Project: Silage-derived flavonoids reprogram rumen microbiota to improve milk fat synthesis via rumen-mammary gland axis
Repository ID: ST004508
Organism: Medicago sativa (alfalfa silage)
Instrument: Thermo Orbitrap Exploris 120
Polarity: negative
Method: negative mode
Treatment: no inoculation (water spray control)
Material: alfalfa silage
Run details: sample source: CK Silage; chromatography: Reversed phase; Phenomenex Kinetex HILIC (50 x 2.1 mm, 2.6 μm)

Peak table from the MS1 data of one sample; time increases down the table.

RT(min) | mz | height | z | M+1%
3.26 | 384.0759 | 4.9e6 | 2 | 46
3.26 | 812.1596 | 2.4e6 | 2 | 80
3.26 | 265.1434 | 1.9e6 | - | -
3.26 | 455.0607 | 1.5e6 | - | -
3.26 | 621.0535 | 1.3e6 | - | -
3.26 | 314.1596 | 1.1e6 | - | -
3.26 | 264.1230 | 9.5e5 | - | -
3.26 | 391.0834 | 6.8e6 | 2 | 45
3.26 | 211.0239 | 6.6e6 | 1 | 12
3.26 | 317.1594 | 3.2e6 | - | -
3.26 | 414.2117 | 2.4e6 | - | -
3.26 | 769.1583 | 2.3e6 | 1 | 35
3.26 | 885.1701 | 2.0e6 | 2 | 92
3.26 | 445.1699 | 1.8e6 | - | -
3.26 | 355.1173 | 1.6e6 | - | -
3.26 | 471.1011 | 1.4e6 | - | -
3.26 | 489.1020 | 1.4e6 | - | -
3.26 | 803.2351 | 1.3e6 | - | -
3.26 | 519.1980 | 1.2e6 | - | -
3.26 | 319.1750 | 9.7e5 | - | -
3.26 | 663.3032 | 9.4e5 | - | -
3.26 | 264.0630 | 9.3e5 | - | -
3.26 | 461.2379 | 9.1e5 | - | -
3.27 | 257.1384 | 3.7e6 | - | -
3.27 | 721.3262 | 2.8e6 | 2 | 72
3.27 | 151.0394 | 2.7e6 | - | -
3.27 | 183.1019 | 2.6e6 | - | -
3.27 | 783.1764 | 2.6e6 | 1 | 38
3.27 | 801.2221 | 2.4e6 | 1 | 41
3.27 | 263.1278 | 2.4e6 | - | -
3.27 | 439.1050 | 2.2e6 | - | -
3.27 | 875.3667 | 1.9e6 | 1 | 62
3.27 | 527.1028 | 1.4e6 | - | -
3.27 | 670.3112 | 1.4e6 | 2 | 56
3.27 | 235.0602 | 1.3e6 | - | -
3.27 | 873.3520 | 1.1e6 | - | -
3.27 | 639.1609 | 1.0e6 | - | -
3.27 | 341.1590 | 9.8e5 | - | -
3.28 | 306.6206 | 6.6e6 | 2 | 39
3.28 | 308.1492 | 5.1e6 | 1 | 18
